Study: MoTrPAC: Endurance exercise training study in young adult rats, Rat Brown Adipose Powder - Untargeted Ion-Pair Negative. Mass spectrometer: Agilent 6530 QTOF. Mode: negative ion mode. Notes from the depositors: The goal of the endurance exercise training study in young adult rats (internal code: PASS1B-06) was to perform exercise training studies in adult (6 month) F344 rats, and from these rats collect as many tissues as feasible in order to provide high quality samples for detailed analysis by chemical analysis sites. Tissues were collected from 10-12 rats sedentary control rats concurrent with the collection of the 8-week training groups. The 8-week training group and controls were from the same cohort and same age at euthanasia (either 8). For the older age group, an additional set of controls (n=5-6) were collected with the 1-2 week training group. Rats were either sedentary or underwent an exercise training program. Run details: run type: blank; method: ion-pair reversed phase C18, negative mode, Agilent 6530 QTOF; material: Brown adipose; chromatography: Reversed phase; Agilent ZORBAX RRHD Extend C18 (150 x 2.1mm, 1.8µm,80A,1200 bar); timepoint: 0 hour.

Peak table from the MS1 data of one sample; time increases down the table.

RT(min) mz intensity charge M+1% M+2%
13.69 359.184 4.5e3 - - -
13.69 459.092 4.5e3 - - -
13.69 685.033 3.2e3 - - -
13.69 585.011 2.6e3 - - -
13.69 742.051 2.5e3 - - -
13.69 754.053 2.3e3 - - -
13.69 774.053 2.3e3 - - -
13.69 798.060 2.2e3 - - -
13.69 954.253 2.0e3 - - -
13.69 586.009 1.9e3 - - -
13.69 602.023 1.9e3 - - -
13.69 822.059 1.6e3 - - -
13.69 831.052 1.6e3 - - -
13.69 578.037 1.6e3 - - -
13.69 879.065 1.6e3 - - -
13.71 631.021 3.1e3 - - -
13.71 736.052 2.8e3 - - -
13.71 764.048 2.6e3 - - -
13.71 644.026 2.6e3 - - -
13.71 612.022 2.6e3 - - -
13.71 742.046 2.5e3 - - -
13.71 806.057 2.1e3 - - -
13.71 833.048 2.0e3 - - -
13.71 780.050 2.0e3 - - -
13.71 509.012 1.9e3 - - -
13.71 590.031 1.6e3 - - -
13.71 844.071 1.5e3 - - -
13.71 832.069 1.5e3 - - -
13.72 783.060 3.1e3 - - -
13.72 680.040 2.9e3 - - -
13.72 672.042 2.5e3 - - -
13.72 718.053 2.5e3 - - -
13.72 515.011 2.4e3 - - -
13.72 770.053 2.3e3 - - -
13.72 804.053 2.3e3 - - -
13.72 700.035 2.0e3 - - -
13.72 828.058 1.9e3 - - -
13.72 818.061 1.8e3 - - -
13.74 711.034 3.7e3 1 58 -
13.74 583.014 3.1e3 - - -
13.74 674.043 3.0e3 - - -
13.74 747.038 2.9e3 - - -
13.74 627.019 2.6e3 - - -
13.74 756.048 2.6e3 - - -
13.74 812.015 2.4e3 - - -
13.74 626.026 2.0e3 - - -
13.74 808.055 2.0e3 - - -
13.74 816.055 1.8e3 - - -
13.74 535.004 1.8e3 - - -
13.74 866.065 1.6e3 - - -
13.74 855.052 1.5e3 - - -
13.76 725.035 3.4e3 1 73 -
13.76 688.045 2.6e3 - - -
13.76 692.043 2.5e3 - - -
13.76 62.988 2.4e3 - - -
13.76 799.049 2.2e3 - - -
13.76 788.054 2.0e3 - - -
13.76 517.008 1.8e3 - - -
13.76 810.050 1.7e3 - - -
13.76 842.058 1.6e3 - - -
13.77 580.392 2.5e3 - - -
13.77 772.055 2.0e3 - - -
13.77 804.062 1.9e3 - - -
13.77 580.019 1.8e3 - - -
13.77 596.020 1.6e3 - - -
13.77 316.152 1.6e3 - - -
13.77 856.055 1.5e3 - - -
13.79 515.314 4.1e3 - - -
13.79 525.343 3.6e3 - - -
13.79 796.496 3.5e3 - - -
13.79 782.481 3.2e3 - - -
13.79 621.362 2.8e3 - - -
13.79 702.034 2.6e3 - - -
13.79 837.048 1.6e3 - - -
13.79 985.007 1.5e3 - - -
13.80 708.043 2.9e3 - - -
13.80 701.033 2.8e3 - - -
13.80 712.412 2.7e3 - - -
13.80 752.044 2.3e3 - - -
13.80 657.025 2.2e3 - - -
13.80 792.052 2.1e3 - - -
13.80 524.999 1.8e3 - - -
13.82 655.015 3.7e3 - - -
13.82 768.053 2.1e3 - - -
13.82 738.039 1.9e3 - - -
13.82 829.061 1.6e3 - - -
13.82 838.061 1.6e3 - - -
13.82 818.051 1.5e3 - - -
13.84 709.031 2.4e3 - - -
13.84 820.060 2.1e3 - - -
13.84 734.037 2.0e3 - - -
13.84 800.054 1.8e3 - - -
13.84 850.067 1.7e3 - - -
13.84 507.004 1.7e3 - - -
13.84 652.018 1.7e3 - - -
13.84 640.021 1.5e3 - - -
13.84 827.039 1.5e3 - - -
13.85 708.036 3.0e3 - - -
13.85 667.019 2.4e3 - - -
13.85 591.009 2.1e3 - - -
13.85 581.013 2.0e3 - - -
13.85 555.006 2.0e3 - - -
13.85 778.050 2.0e3 - - -
13.85 836.048 1.9e3 - - -
13.85 658.029 1.9e3 - - -
13.85 493.329 1.8e3 - - -
13.85 798.048 1.8e3 - - -
13.85 830.065 1.7e3 - - -
13.85 634.020 1.7e3 - - -
13.85 523.002 1.5e3 - - -
13.87 645.022 2.3e3 - - -
13.87 690.039 2.2e3 - - -
13.87 659.021 2.1e3 - - -
13.87 759.040 1.8e3 - - -
13.87 766.049 1.6e3 - - -
13.87 1019.050 1.5e3 - - -
13.89 514.360 3.5e3 - - -
13.89 551.325 2.6e3 - - -
13.89 665.016 2.3e3 - - -
13.89 679.025 2.3e3 - - -
13.89 742.039 2.1e3 - - -
13.89 703.028 1.7e3 - - -
13.89 543.003 1.7e3 - - -
13.89 835.045 1.6e3 - - -
13.89 806.047 1.5e3 - - -
13.90 619.015 1.9e3 - - -
13.90 666.021 1.8e3 - - -
13.90 811.034 1.5e3 - - -
13.92 426.262 3.7e3 - - -
13.92 693.023 2.2e3 - - -
13.94 772.042 1.7e3 - - -
13.94 1066.937 1.6e3 - - -
13.95 391.290 2.9e3 - - -
13.95 954.250 1.9e3 - - -
13.95 971.039 1.9e3 - - -
13.95 1165.926 1.6e3 - - -
13.99 1069.045 2.7e3 - - -
13.99 911.003 2.6e3 - - -
13.99 1009.041 2.4e3 - - -
13.99 546.264 2.3e3 - - -
13.99 896.982 2.2e3 - - -
13.99 1029.044 2.1e3 - - -
13.99 999.046 2.0e3 - - -
13.99 1164.063 1.7e3 - - -
13.99 979.043 1.7e3 - - -
13.99 615.006 1.6e3 - - -
13.99 869.274 1.5e3 - - -
14.00 389.308 3.4e3 - - -
14.00 1195.058 3.1e3 - - -
14.00 467.287 2.8e3 - - -
14.00 1039.227 2.5e3 - - -
14.00 1161.063 2.3e3 - - -
14.00 977.037 2.0e3 - - -
14.00 969.038 1.7e3 - - -
14.00 1050.062 1.7e3 - - -
14.00 1118.059 1.6e3 - - -
14.00 1060.056 1.6e3 - - -
14.00 1072.060 1.5e3 - - -
14.00 959.034 1.5e3 - - -
14.02 1145.053 3.0e3 - - -
14.02 1191.059 3.0e3 - - -
14.02 283.264 3.0e3 - - -
14.02 1023.049 2.8e3 - - -
14.02 1135.058 2.8e3 - - -
14.02 1109.049 2.8e3 - - -
14.02 572.310 2.6e3 - - -
14.02 1083.050 2.6e3 - - -
14.02 1063.048 2.5e3 - - -
14.02 1124.205 2.4e3 - - -
14.02 1041.042 2.4e3 - - -
14.02 989.042 2.2e3 1 69 -
14.02 995.973 2.1e3 - - -
14.02 1128.065 1.8e3 - - -
14.02 923.039 1.6e3 - - -
14.02 1140.055 1.5e3 - - -
14.07 1098.038 2.1e3 - - -
14.07 126.988 2.1e3 - - -
14.07 1010.048 1.9e3 - - -
14.07 784.033 1.5e3 - - -
14.09 1022.999 3.0e3 - - -
14.09 1081.024 2.9e3 - - -
14.09 1027.010 2.6e3 - - -
14.09 956.999 2.1e3 - - -
14.09 1148.039 2.1e3 - - -
14.09 727.002 1.7e3 - - -
14.10 402.284 2.9e3 - - -
14.10 1000.991 2.5e3 - - -
14.10 926.988 2.2e3 - - -
14.10 920.999 1.7e3 - - -
14.10 904.996 1.6e3 - - -
14.10 966.013 1.5e3 - - -
14.12 1165.020 3.4e3 - - -
14.12 1101.012 3.2e3 - - -
14.12 1035.004 3.1e3 - - -
14.12 1107.010 3.0e3 - - -
14.12 993.004 2.4e3 - - -
14.12 1003.008 2.4e3 - - -
14.12 905.712 1.7e3 - - -
14.14 1139.007 3.1e3 - - -
14.14 988.992 2.9e3 - - -
